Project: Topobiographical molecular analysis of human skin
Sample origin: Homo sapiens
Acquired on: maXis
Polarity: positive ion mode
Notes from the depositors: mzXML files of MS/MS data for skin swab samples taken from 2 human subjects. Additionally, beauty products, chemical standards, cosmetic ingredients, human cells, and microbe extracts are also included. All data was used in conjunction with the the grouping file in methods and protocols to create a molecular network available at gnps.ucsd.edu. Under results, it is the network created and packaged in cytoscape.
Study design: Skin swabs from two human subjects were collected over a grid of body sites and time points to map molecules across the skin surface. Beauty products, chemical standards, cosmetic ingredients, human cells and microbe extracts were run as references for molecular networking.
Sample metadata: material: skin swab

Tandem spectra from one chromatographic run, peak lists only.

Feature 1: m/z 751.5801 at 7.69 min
  115.1105(54)
  117.0892(52)
  157.1199(22)
  173.1523(79)
  175.1311(34)
  231.1941(31)
  233.1734(58)
  283.2627(29)
  311.3005(26)
  413.2995(28)
  743.0604(28)
  743.5569(50)
  744.0656(28)
  751.5707(1000)

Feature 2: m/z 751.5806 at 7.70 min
  115.0742(26)
  115.1102(86)
  117.0893(66)
  173.1519(113)
  174.1547(22)
  175.1324(25)
  231.1954(27)
  232.1978(27)
  233.1743(37)
  283.2620(32)
  311.2922(44)
  743.5602(94)
  744.0585(29)
  751.5720(1000)

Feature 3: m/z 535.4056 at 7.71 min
  133.0862(115)
  177.1130(41)
  193.1163(30)
  313.3023(35)
  386.2914(41)
  414.7604(36)
  525.3165(34)
  526.8838(352)
  527.3870(143)
  527.8866(99)
  529.3620(167)
  529.8713(51)
  533.3835(28)
  535.3992(1000)

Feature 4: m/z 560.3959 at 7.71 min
  117.0911(132)
  133.0856(96)
  249.1527(119)
  548.9009(209)
  549.3972(228)
  549.9055(135)
  551.3809(116)
  551.8678(129)
  552.3878(151)
  557.4156(463)
  557.9131(1000)
  558.3662(132)
  558.4105(360)
  560.3903(444)

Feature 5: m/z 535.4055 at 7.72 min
  133.0847(66)
  177.1107(89)
  276.1611(47)
  339.7123(81)
  344.2492(56)
  518.3849(49)
  519.3705(47)
  526.8861(481)
  527.3875(323)
  527.8875(61)
  529.3626(155)
  529.8666(127)
  533.3865(71)
  535.3994(1000)

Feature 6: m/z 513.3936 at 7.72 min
  124.0824(75)
  133.0837(75)
  221.1356(93)
  243.1196(73)
  317.7023(91)
  392.7541(87)
  504.8714(1000)
  505.3752(605)
  505.8759(146)
  507.3491(189)
  507.8530(109)
  510.3895(78)
  510.4344(112)
  511.3422(106)

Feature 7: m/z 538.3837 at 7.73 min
  102.0680(119)
  276.1512(185)
  283.2629(152)
  339.2789(160)
  526.8885(627)
  527.3879(541)
  527.8913(225)
  529.3653(377)
  529.8627(447)
  535.3976(1000)
  535.9013(951)
  536.3520(131)
  536.4070(451)
  538.3827(705)

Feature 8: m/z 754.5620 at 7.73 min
  115.1110(103)
  117.0902(88)
  173.1525(108)
  175.1295(64)
  231.1942(40)
  233.1764(37)
  311.2941(39)
  744.0662(56)
  751.5736(701)
  752.0736(1000)
  752.5056(53)
  752.5758(376)
  753.0132(63)
  754.5508(565)

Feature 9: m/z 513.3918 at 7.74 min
  133.0851(203)
  210.1124(72)
  381.2783(67)
  392.7440(145)
  395.2242(97)
  419.3681(61)
  504.8717(966)
  505.3734(481)
  506.3892(74)
  507.3512(156)
  507.8537(152)
  511.3381(87)
  511.3915(91)
  513.3852(1000)

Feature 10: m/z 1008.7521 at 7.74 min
  133.0863(38)
  177.1077(50)
  241.1125(39)
  309.1599(35)
  521.3478(38)
  524.3649(48)
  529.2766(53)
  991.7108(54)
  1004.7505(64)
  1005.5914(44)
  1005.6396(39)
  1005.7498(148)
  1006.7614(54)
  1008.7405(1000)

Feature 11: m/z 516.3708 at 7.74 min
  227.1266(199)
  245.1358(467)
  313.2729(521)
  483.3666(219)
  484.3728(197)
  504.8714(889)
  505.3748(735)
  505.8739(188)
  507.3513(402)
  507.8470(208)
  513.3848(803)
  513.8879(1000)
  514.3819(225)
  516.3694(570)

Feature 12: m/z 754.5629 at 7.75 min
  115.1117(97)
  117.0900(59)
  173.1533(153)
  175.1310(40)
  231.1954(38)
  233.1755(38)
  311.2944(57)
  427.3080(36)
  751.5745(1000)
  752.0735(829)
  752.5135(37)
  752.5739(494)
  753.0140(94)
  754.5522(504)

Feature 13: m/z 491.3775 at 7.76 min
  133.0861(105)
  175.1359(107)
  204.1523(75)
  233.1719(89)
  319.7645(70)
  362.2203(70)
  373.2195(75)
  482.8593(1000)
  483.3620(521)
  483.8586(107)
  485.3380(473)
  485.8395(217)
  489.3589(111)
  491.3713(889)

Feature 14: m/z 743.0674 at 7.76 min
  115.1116(233)
  117.0903(180)
  173.1514(420)
  175.1293(107)
  231.1949(265)
  233.1751(181)
  269.7188(123)
  270.2234(195)
  291.2116(95)
  298.7382(226)
  327.7581(124)
  356.7809(105)
  735.0507(107)
  743.0593(1000)

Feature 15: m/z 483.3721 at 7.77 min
  107.0706(67)
  110.9710(67)
  133.0850(136)
  164.0988(67)
  177.1085(139)
  195.1219(72)
  221.1365(120)
  227.1207(69)
  243.1532(86)
  405.3583(108)
  480.3353(148)
  481.2908(96)
  481.3622(1000)
  483.3736(675)

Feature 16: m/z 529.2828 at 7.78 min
  97.0664(28)
  119.0831(32)
  123.1174(28)
  181.0841(67)
  248.1650(31)
  288.2001(34)
  327.2293(30)
  361.2656(36)
  389.2000(31)
  397.2736(37)
  455.3295(35)
  495.3656(38)
  527.3715(57)
  529.2778(1000)

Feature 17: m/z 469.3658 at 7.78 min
  199.1230(80)
  340.2065(71)
  348.7166(88)
  349.7271(88)
  351.1984(123)
  427.3080(67)
  460.8476(1000)
  461.3487(692)
  461.8420(76)
  462.3504(107)
  463.3257(308)
  463.8216(216)
  466.3204(164)
  467.3474(112)

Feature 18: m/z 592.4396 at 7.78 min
  111.1163(85)
  118.0419(62)
  133.0830(87)
  177.1183(85)
  195.1216(55)
  283.2600(70)
  311.2950(100)
  499.3724(60)
  515.3903(111)
  583.9216(179)
  584.4218(338)
  585.4232(85)
  589.4021(125)
  592.4319(1000)

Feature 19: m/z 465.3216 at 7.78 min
  133.0824(150)
  134.0904(78)
  153.0538(105)
  177.1161(150)
  199.1300(81)
  239.1488(111)
  336.1726(108)
  340.2023(180)
  383.3083(225)
  384.3058(141)
  407.3308(126)
  451.3504(93)
  463.3466(93)
  465.3177(1000)

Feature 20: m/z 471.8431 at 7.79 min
  243.1477(157)
  254.1429(127)
  340.2101(127)
  351.2004(191)
  439.3536(172)
  460.8478(708)
  461.3476(486)
  461.8480(204)
  462.3484(142)
  463.3234(1000)
  463.8223(647)
  469.3554(497)
  469.8563(297)
  471.8379(688)

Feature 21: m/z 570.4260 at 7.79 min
  133.0830(132)
  207.1402(47)
  227.2016(50)
  283.1754(75)
  295.3032(50)
  311.2901(47)
  485.2553(70)
  561.9066(302)
  562.4074(200)
  566.7398(52)
  568.3988(62)
  568.4433(120)
  568.4753(102)
  570.4194(1000)

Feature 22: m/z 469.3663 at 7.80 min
  221.1432(154)
  276.1578(128)
  340.2019(97)
  348.7173(275)
  351.2013(252)
  452.8340(104)
  460.8446(1000)
  461.3475(470)
  461.8544(349)
  463.3218(450)
  463.8226(332)
  464.0007(104)
  464.3335(124)
  467.3550(178)

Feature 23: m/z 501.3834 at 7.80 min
  133.0854(118)
  171.0993(118)
  195.1228(509)
  215.1622(209)
  227.1263(676)
  243.1208(146)
  245.1384(708)
  246.1425(143)
  313.2726(1000)
  405.3514(418)
  482.3479(105)
  483.3649(543)
  484.3717(143)
  499.3807(112)

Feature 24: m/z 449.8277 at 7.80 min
  133.0844(187)
  177.1106(159)
  313.3065(147)
  318.1950(139)
  326.7073(198)
  329.1884(361)
  438.8371(322)
  439.3302(238)
  441.3097(1000)
  441.8148(373)
  442.3103(135)
  447.3556(151)
  447.8415(167)
  449.8221(599)

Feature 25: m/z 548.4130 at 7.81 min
  133.0852(84)
  177.1123(66)
  265.1659(45)
  466.4112(85)
  471.3675(131)
  531.4236(41)
  539.8951(358)
  540.3945(182)
  540.9002(45)
  542.3706(81)
  542.8734(83)
  543.3762(43)
  546.3633(68)
  548.4072(1000)

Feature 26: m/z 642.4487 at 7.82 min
  133.0845(60)
  157.1199(40)
  311.2922(966)
  312.2955(389)
  313.2965(71)
  559.4153(44)
  633.9241(98)
  634.4291(58)
  634.9353(87)
  638.9533(42)
  639.4504(69)
  640.4387(46)
  640.4717(51)
  642.4408(1000)

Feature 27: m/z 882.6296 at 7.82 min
  134.0918(79)
  173.1532(218)
  199.0935(82)
  221.0435(79)
  231.1943(194)
  384.3176(94)
  485.2507(458)
  486.2495(182)
  487.2409(88)
  645.4196(82)
  878.6575(339)
  879.6663(179)
  880.6551(85)
  882.6208(1000)

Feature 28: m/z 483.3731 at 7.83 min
  142.9371(37)
  171.1010(71)
  189.1104(49)
  227.1270(70)
  228.1296(34)
  239.2370(81)
  383.3119(119)
  384.3116(52)
  406.3812(41)
  435.3661(180)
  463.2718(109)
  464.2689(36)
  481.3648(465)
  483.3664(1000)

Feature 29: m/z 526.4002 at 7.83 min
  133.0839(114)
  392.7511(98)
  395.2166(100)
  507.4212(117)
  517.8807(718)
  518.3827(351)
  518.8828(267)
  519.3801(93)
  520.3583(197)
  520.8598(164)
  523.3585(983)
  524.3646(652)
  524.4504(198)
  526.3939(1000)

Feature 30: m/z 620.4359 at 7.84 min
  111.0439(30)
  133.0856(49)
  137.0581(24)
  177.1102(27)
  311.2932(1000)
  312.2964(170)
  313.2971(24)
  611.9128(118)
  612.4167(85)
  612.9163(50)
  614.3958(48)
  614.8997(26)
  617.4313(31)
  620.4285(992)

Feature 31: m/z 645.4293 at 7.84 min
  125.1331(46)
  133.0847(103)
  311.2926(1000)
  312.2953(193)
  437.2343(40)
  633.9275(70)
  634.4305(76)
  634.9326(41)
  636.4082(62)
  636.9087(40)
  642.4442(533)
  642.9419(507)
  643.4428(294)
  645.4222(267)

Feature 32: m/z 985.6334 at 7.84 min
  339.2873(50)
  383.3100(57)
  384.3141(79)
  452.3605(30)
  463.2579(44)
  485.2496(1000)
  486.2563(189)
  487.2502(89)
  523.3532(43)
  535.3912(33)
  973.7241(40)
  982.7067(31)
  983.6574(40)
  983.7377(29)

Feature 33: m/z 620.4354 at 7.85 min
  99.0422(21)
  117.0904(19)
  133.0848(50)
  311.2931(858)
  312.2962(122)
  611.9150(72)
  612.4145(64)
  612.9114(32)
  613.4140(20)
  614.3890(31)
  614.8948(46)
  620.4290(1000)

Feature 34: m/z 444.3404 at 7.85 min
  115.1095(630)
  117.0895(626)
  118.0907(158)
  173.1515(981)
  175.1321(1000)
  233.1737(958)
  291.2132(758)
  349.2569(211)
  361.3265(449)
  362.3325(646)
  407.2952(230)
  425.3204(283)
  441.3230(226)
  442.3548(238)

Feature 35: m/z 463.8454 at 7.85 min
  115.1101(182)
  117.0904(114)
  173.1531(560)
  214.1546(326)
  231.1935(147)
  233.1741(155)
  243.1740(198)
  272.1967(200)
  383.3124(1000)
  384.3143(328)
  455.3282(700)
  455.8300(311)
  456.3289(125)
  463.8416(458)

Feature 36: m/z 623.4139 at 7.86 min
  133.0846(83)
  311.2936(1000)
  312.2958(235)
  313.3018(129)
  485.2449(60)
  523.2698(69)
  611.9151(172)
  612.4192(60)
  612.9210(54)
  620.4288(547)
  620.9302(765)
  621.0115(56)
  621.4326(300)
  623.4075(597)

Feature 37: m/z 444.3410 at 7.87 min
  115.1111(682)
  117.0907(744)
  173.1530(904)
  174.1542(130)
  175.1327(782)
  231.1944(241)
  233.1737(1000)
  234.1774(135)
  291.2144(526)
  309.2248(100)
  349.2561(207)
  361.3268(192)
  362.3355(165)
  441.3203(205)

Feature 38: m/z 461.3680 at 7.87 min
  115.1109(322)
  173.1531(615)
  214.1537(408)
  231.1938(155)
  243.1749(230)
  272.1974(125)
  299.2436(124)
  347.2784(147)
  361.3307(248)
  383.3124(692)
  452.8477(811)
  453.3511(413)
  455.3283(1000)
  455.8280(376)

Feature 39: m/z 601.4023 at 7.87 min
  175.0934(33)
  311.2936(1000)
  312.2974(202)
  438.2432(38)
  589.9001(100)
  590.4009(121)
  590.9061(68)
  591.4078(53)
  592.3752(77)
  592.8767(78)
  598.4143(393)
  598.9189(473)
  599.4175(216)
  601.3979(411)

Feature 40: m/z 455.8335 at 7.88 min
  115.1108(316)
  117.0899(274)
  173.1523(1000)
  175.1316(350)
  185.1327(293)
  214.1552(626)
  231.1948(380)
  232.1952(253)
  233.1752(299)
  243.1772(172)
  289.2379(180)
  361.3295(592)
  378.3569(250)
  452.8457(204)

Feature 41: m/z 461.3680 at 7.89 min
  115.1113(289)
  173.1520(606)
  185.1339(146)
  214.1540(231)
  231.1929(141)
  243.1747(345)
  301.2186(155)
  361.3308(139)
  383.3097(381)
  452.8474(604)
  453.3505(321)
  455.3281(1000)
  455.8273(335)
  461.3639(169)

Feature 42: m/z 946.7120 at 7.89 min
  112.0480(39)
  115.1127(44)
  124.1187(40)
  133.0890(45)
  205.0936(39)
  311.2929(44)
  384.3125(40)
  485.2458(77)
  486.2523(57)
  929.6744(69)
  930.6901(72)
  931.6815(42)
  944.6612(49)
  946.7032(1000)

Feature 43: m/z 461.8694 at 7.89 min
  115.1096(443)
  173.1513(640)
  214.1543(539)
  231.1970(204)
  243.1762(279)
  269.7161(231)
  272.1964(358)
  383.3091(350)
  451.8392(227)
  452.8479(658)
  453.3520(512)
  453.8538(202)
  455.3276(1000)
  455.8285(611)

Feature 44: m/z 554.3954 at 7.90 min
  131.0686(25)
  133.0853(44)
  311.2930(1000)
  312.2954(220)
  313.3019(39)
  331.1760(23)
  471.3644(38)
  545.8759(202)
  546.3774(129)
  546.8795(43)
  547.3812(31)
  548.3541(124)
  548.8533(60)
  554.3892(579)

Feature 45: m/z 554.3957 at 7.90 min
  133.0839(68)
  177.1105(25)
  311.2934(1000)
  312.2973(263)
  471.3677(34)
  545.8755(333)
  546.3766(255)
  546.8779(111)
  547.8846(29)
  548.3539(151)
  548.8564(119)
  549.3541(42)
  550.8934(42)
  554.3894(933)

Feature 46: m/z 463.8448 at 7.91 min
  115.1107(288)
  173.1529(541)
  214.1540(337)
  231.1923(182)
  243.1771(269)
  272.1944(390)
  301.2195(176)
  383.3134(243)
  452.8499(382)
  454.3207(194)
  455.3248(788)
  455.8273(455)
  461.3640(147)
  463.8394(1000)

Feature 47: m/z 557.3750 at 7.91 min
  133.0858(95)
  311.2928(1000)
  312.2957(195)
  313.3005(40)
  545.8766(158)
  546.3787(155)
  546.8757(47)
  548.3522(89)
  548.8558(112)
  549.3566(63)
  554.3891(269)
  554.8875(272)
  555.3925(214)
  557.3693(503)

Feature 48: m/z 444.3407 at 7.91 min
  115.0713(122)
  115.1106(389)
  117.0908(428)
  173.1532(1000)
  175.1324(498)
  176.1363(145)
  233.1738(305)
  234.1755(177)
  240.8964(116)
  291.2153(299)
  309.2243(113)
  350.2695(122)
  407.3036(222)
  409.3356(109)

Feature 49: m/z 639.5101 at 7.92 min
  131.0665(225)
  133.0848(1000)
  177.1144(594)
  178.1203(180)
  221.1373(402)
  225.2565(262)
  265.1617(398)
  269.2815(307)
  309.1913(197)
  313.3100(566)
  357.3344(500)
  372.2273(250)
  415.2510(459)
  559.4146(328)

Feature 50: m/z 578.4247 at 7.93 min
  102.0677(37)
  133.0855(52)
  311.2933(1000)
  312.2964(385)
  313.2982(48)
  569.9050(118)
  570.4084(167)
  570.9103(85)
  571.4114(47)
  572.3807(60)
  572.8866(39)
  573.3922(32)
  576.9053(67)
  578.4172(884)

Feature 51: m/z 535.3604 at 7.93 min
  311.2932(1000)
  312.2963(327)
  313.2988(51)
  523.8625(100)
  524.3621(171)
  524.8651(98)
  526.3416(234)
  526.8416(120)
  527.3470(59)
  527.8432(55)
  532.3765(276)
  532.8781(266)
  533.3816(164)
  535.3533(442)

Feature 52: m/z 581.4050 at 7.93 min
  133.0859(95)
  221.1384(52)
  311.2928(1000)
  312.2969(209)
  513.3305(36)
  569.9001(237)
  570.4031(183)
  570.9090(74)
  572.3849(119)
  572.8824(91)
  578.4180(345)
  578.9201(462)
  579.4200(269)
  581.3985(503)

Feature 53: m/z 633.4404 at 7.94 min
  117.0843(35)
  145.0096(31)
  219.1031(45)
  233.0740(32)
  239.1225(34)
  333.7694(32)
  407.2552(34)
  515.3056(34)
  554.4688(41)
  621.4233(35)
  631.0155(32)
  631.1039(62)
  631.4740(89)
  633.4324(1000)

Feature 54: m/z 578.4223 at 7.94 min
  133.0856(124)
  177.1129(106)
  263.2553(124)
  311.2920(1000)
  312.2948(378)
  324.3226(94)
  523.2542(203)
  568.8979(115)
  569.9081(192)
  570.4041(174)
  570.9065(174)
  575.4383(404)
  576.4308(180)
  578.4176(891)

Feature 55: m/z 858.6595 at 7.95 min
  95.0850(61)
  125.0576(63)
  133.0879(104)
  183.1806(58)
  228.1948(61)
  318.1598(61)
  349.8941(68)
  451.2621(63)
  529.2751(68)
  531.4244(61)
  591.3431(81)
  619.3732(66)
  841.6185(71)
  858.6498(1000)

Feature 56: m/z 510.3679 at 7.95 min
  159.1015(72)
  311.2935(506)
  312.2950(54)
  427.3387(1000)
  428.3422(489)
  429.3443(182)
  501.8529(218)
  502.3532(47)
  502.8574(37)
  504.3245(72)
  504.8271(77)
  507.2936(100)
  508.2975(96)
  510.3637(200)

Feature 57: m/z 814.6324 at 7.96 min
  97.1001(27)
  133.0848(42)
  141.1098(23)
  177.1114(21)
  178.1144(18)
  277.2888(20)
  309.1866(24)
  339.3229(27)
  383.3519(25)
  407.4678(20)
  547.3320(22)
  797.6021(107)
  798.5894(72)
  814.6255(1000)

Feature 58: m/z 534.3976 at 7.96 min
  109.1004(26)
  123.1175(25)
  157.1200(32)
  311.2928(1000)
  312.2961(282)
  525.8783(370)
  526.3802(193)
  526.8804(70)
  528.3564(156)
  528.8599(77)
  531.4077(55)
  532.3738(34)
  532.4214(44)
  534.3906(531)

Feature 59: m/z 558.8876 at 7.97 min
  177.1104(109)
  269.7236(90)
  311.2919(1000)
  312.2960(405)
  405.3596(113)
  547.8920(93)
  548.3495(116)
  548.3909(235)
  549.3560(106)
  550.3702(129)
  550.8696(109)
  556.4019(630)
  556.9023(418)
  558.8834(521)

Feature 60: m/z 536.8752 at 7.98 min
  177.1094(48)
  311.2924(1000)
  312.2967(249)
  525.8786(233)
  526.3822(124)
  526.8871(105)
  528.3591(118)
  528.8563(92)
  529.3624(41)
  531.9010(94)
  532.3990(65)
  534.3931(453)
  534.8920(201)
  536.8709(595)

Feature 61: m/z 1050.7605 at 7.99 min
  101.0587(52)
  133.0817(40)
  311.2924(822)
  312.2980(250)
  471.3666(39)
  507.2945(46)
  529.2684(69)
  919.5913(100)
  969.6283(39)
  1033.7054(61)
  1046.7272(85)
  1047.7273(39)
  1048.7245(69)
  1050.7479(1000)

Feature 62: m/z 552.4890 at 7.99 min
  133.0832(80)
  177.1118(44)
  221.1376(37)
  283.1774(61)
  313.3084(29)
  327.1992(29)
  357.3322(47)
  427.3372(83)
  428.3367(33)
  471.3639(40)
  507.4235(225)
  508.4231(123)
  509.4288(41)
  552.4820(1000)

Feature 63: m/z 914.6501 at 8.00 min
  133.0844(48)
  155.0732(53)
  227.2003(52)
  311.2938(1000)
  312.2962(386)
  529.2801(79)
  635.3206(59)
  831.5413(58)
  897.6125(92)
  898.6164(72)
  899.6221(41)
  910.6494(54)
  911.6461(60)
  914.6420(988)

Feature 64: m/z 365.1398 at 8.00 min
  105.0009(25)
  113.0986(31)
  133.0948(31)
  149.0226(108)
  150.0236(39)
  203.0660(28)
  227.1838(25)
  264.2627(29)
  347.0883(25)
  363.2667(27)
  365.1357(1000)

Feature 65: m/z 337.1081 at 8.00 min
  135.1147(41)
  243.0522(41)
  268.6993(43)
  335.1799(56)
  337.1046(1000)

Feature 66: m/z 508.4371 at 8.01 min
  133.0847(288)
  141.1629(67)
  177.1119(258)
  178.1142(66)
  239.1482(188)
  269.2812(84)
  283.1742(233)
  311.2881(97)
  313.3075(222)
  314.3093(103)
  427.3368(1000)
  428.3429(280)
  463.3978(738)
  464.3994(288)

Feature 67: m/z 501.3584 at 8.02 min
  111.0423(33)
  115.1085(35)
  173.1532(42)
  178.9874(33)
  240.2489(55)
  261.1305(40)
  311.2881(58)
  339.2911(51)
  405.3533(458)
  406.3589(137)
  422.3746(55)
  466.3623(39)
  499.3639(82)
  501.3533(1000)

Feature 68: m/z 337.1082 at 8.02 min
  184.1011(62)
  251.1336(59)
  275.2039(65)
  337.1047(1000)

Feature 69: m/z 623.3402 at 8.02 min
  116.0823(90)
  135.0419(255)
  161.0936(227)
  177.1091(133)
  185.1817(98)
  200.1245(102)
  210.1557(90)
  234.1727(90)
  258.1544(90)
  325.2308(94)
  397.3193(110)
  555.2803(90)
  575.3985(98)
  623.3347(1000)

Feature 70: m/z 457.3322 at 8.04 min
  116.0652(55)
  157.1249(57)
  159.1024(44)
  175.1461(44)
  177.1039(80)
  203.1934(49)
  205.0653(51)
  267.2677(46)
  279.2025(49)
  311.2947(200)
  407.3605(61)
  429.2790(46)
  455.3705(65)
  457.3269(1000)

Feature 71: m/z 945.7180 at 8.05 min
  115.1112(181)
  173.1524(921)
  174.1555(105)
  231.1952(713)
  232.1982(126)
  233.1767(123)
  289.2363(219)
  291.2147(132)
  347.2787(115)
  471.3649(453)
  472.3695(149)
  573.3013(1000)
  574.3079(203)
  945.7144(229)

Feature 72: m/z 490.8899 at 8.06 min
  115.1110(212)
  173.1526(364)
  214.1543(144)
  231.1945(245)
  243.1763(193)
  272.1944(142)
  289.2369(126)
  481.8712(1000)
  482.3732(643)
  482.8706(188)
  484.3476(583)
  484.8507(242)
  485.3524(130)
  490.8826(192)

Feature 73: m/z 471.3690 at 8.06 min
  99.0804(118)
  115.0748(103)
  115.1109(306)
  117.0905(787)
  118.0933(76)
  173.1540(198)
  175.1318(579)
  176.1368(76)
  233.1727(412)
  291.2150(142)
  311.2989(113)
  349.2627(83)
  469.3455(74)
  471.3644(1000)

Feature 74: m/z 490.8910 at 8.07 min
  115.1107(276)
  173.1526(619)
  214.1542(258)
  231.1952(199)
  243.1757(232)
  269.7165(166)
  272.1966(135)
  481.8711(1000)
  482.3719(570)
  482.8732(190)
  484.3492(870)
  484.8498(358)
  485.3497(205)
  490.8854(153)

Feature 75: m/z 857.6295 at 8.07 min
  171.1150(71)
  173.1525(184)
  177.1092(79)
  221.1356(82)
  227.1949(115)
  231.1924(105)
  283.2568(74)
  311.2936(1000)
  312.2965(97)
  397.3330(71)
  444.3705(71)
  852.3268(66)
  854.5632(140)
  855.5483(71)

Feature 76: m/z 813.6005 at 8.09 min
  95.0830(59)
  221.1323(72)
  227.1962(86)
  288.6933(50)
  311.2923(1000)
  312.2965(182)
  345.9594(54)
  443.3694(115)
  481.3688(52)
  484.2981(52)
  573.3047(90)
  809.5233(54)
  811.5027(65)
  813.5891(250)

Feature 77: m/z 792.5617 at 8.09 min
  311.2946(51)
  312.2970(105)
  313.2971(52)
  459.3238(73)
  507.2786(112)
  508.2853(50)
  771.5740(43)
  772.5676(46)
  783.0475(45)
  788.5927(95)
  789.4858(35)
  789.6012(83)
  790.6001(30)
  792.5512(1000)

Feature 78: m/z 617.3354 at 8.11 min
  193.0444(31)
  239.0871(47)
  243.1263(39)
  380.7237(28)
  381.2996(37)
  497.3795(216)
  498.3856(57)
  513.3710(33)
  537.3727(54)
  538.3719(30)
  538.4648(56)
  539.4749(37)
  579.4927(32)
  617.3283(1000)

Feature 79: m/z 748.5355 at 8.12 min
  115.1109(255)
  117.0898(186)
  173.1530(982)
  214.1536(245)
  231.1948(532)
  233.1737(381)
  269.7176(537)
  272.1964(207)
  289.2364(348)
  298.7383(434)
  347.2791(194)
  743.0557(247)
  743.5616(265)
  748.5260(1000)

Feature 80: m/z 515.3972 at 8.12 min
  107.0850(98)
  123.0415(93)
  137.0908(74)
  177.0883(156)
  212.7953(71)
  230.1333(82)
  260.1451(71)
  290.1510(74)
  297.2164(221)
  464.8865(76)
  512.3982(243)
  513.3621(128)
  513.3962(126)
  515.3918(1000)

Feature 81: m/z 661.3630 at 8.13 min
  227.1188(56)
  233.1731(61)
  239.0853(87)
  265.1050(63)
  283.1096(52)
  313.2732(53)
  362.2702(56)
  541.4050(224)
  542.4126(46)
  543.4157(63)
  558.4035(45)
  582.4865(50)
  616.4548(46)
  661.3568(1000)

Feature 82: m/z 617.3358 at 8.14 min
  142.9369(57)
  177.1046(29)
  239.0833(47)
  449.3223(30)
  469.3450(25)
  497.3781(58)
  498.3798(56)
  514.3745(31)
  537.3725(36)
  537.4374(37)
  538.4644(114)
  539.4709(40)
  572.4189(28)
  617.3286(1000)

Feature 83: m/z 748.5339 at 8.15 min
  115.1114(264)
  117.0902(197)
  173.1528(1000)
  214.1545(181)
  231.1941(526)
  233.1738(226)
  243.1746(209)
  269.7182(433)
  289.2362(237)
  298.7390(317)
  405.3182(158)
  743.0583(243)
  743.5602(272)
  748.5284(261)

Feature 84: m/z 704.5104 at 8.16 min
  133.0835(109)
  146.0960(58)
  313.2957(58)
  365.1326(201)
  603.4424(88)
  604.4453(118)
  617.3334(58)
  694.9963(58)
  700.5418(143)
  701.4672(92)
  701.5450(78)
  702.1725(56)
  702.5195(105)
  704.5021(1000)

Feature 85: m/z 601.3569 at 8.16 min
  135.0438(252)
  161.0962(164)
  189.0528(603)
  190.0580(151)
  215.1055(179)
  256.1087(138)
  295.0940(322)
  296.0989(104)
  321.1445(166)
  471.2169(1000)
  472.2173(278)
  550.9151(109)
  552.8865(101)
  599.4500(148)

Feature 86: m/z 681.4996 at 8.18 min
  133.0854(145)
  337.1021(93)
  365.1345(94)
  559.4136(431)
  560.4192(86)
  598.4857(292)
  599.4902(264)
  600.4967(98)
  603.4429(843)
  604.4458(316)
  605.4452(98)
  672.9783(125)
  679.3262(104)
  681.4935(1000)

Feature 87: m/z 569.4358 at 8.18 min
  157.1208(276)
  284.8753(122)
  331.7311(171)
  528.3987(289)
  530.8721(244)
  533.8514(203)
  552.4861(118)
  560.9156(557)
  561.4153(593)
  563.3934(228)
  563.8975(236)
  566.8967(163)
  567.4705(154)
  569.4296(1000)

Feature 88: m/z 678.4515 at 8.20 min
  133.0843(63)
  134.0859(49)
  175.1293(56)
  337.1017(40)
  343.3166(53)
  365.1340(89)
  366.1374(71)
  581.4628(182)
  582.4724(128)
  598.4885(1000)
  599.4922(584)
  600.4937(99)
  603.4447(376)
  673.4857(46)

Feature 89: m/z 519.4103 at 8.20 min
  115.1109(236)
  117.0891(202)
  173.1529(500)
  175.1311(219)
  233.1736(449)
  241.2021(214)
  269.7173(348)
  313.2705(214)
  327.7575(191)
  356.7765(214)
  510.8895(1000)
  511.3924(949)
  513.3666(809)
  517.3918(202)

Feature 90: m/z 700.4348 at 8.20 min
  142.9361(27)
  233.0681(37)
  233.1732(27)
  239.0837(30)
  265.1052(40)
  311.2924(30)
  361.2585(24)
  585.4321(258)
  603.4425(1000)
  604.4445(290)
  605.4508(64)
  619.4153(91)
  620.4226(43)
  697.5184(38)

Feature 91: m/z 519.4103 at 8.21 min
  173.1530(424)
  233.1694(188)
  234.1739(144)
  241.1950(130)
  272.1964(118)
  298.7348(120)
  311.2933(318)
  441.3585(98)
  510.8894(1000)
  511.3952(242)
  511.8951(254)
  512.3892(114)
  513.3667(170)
  519.4042(796)
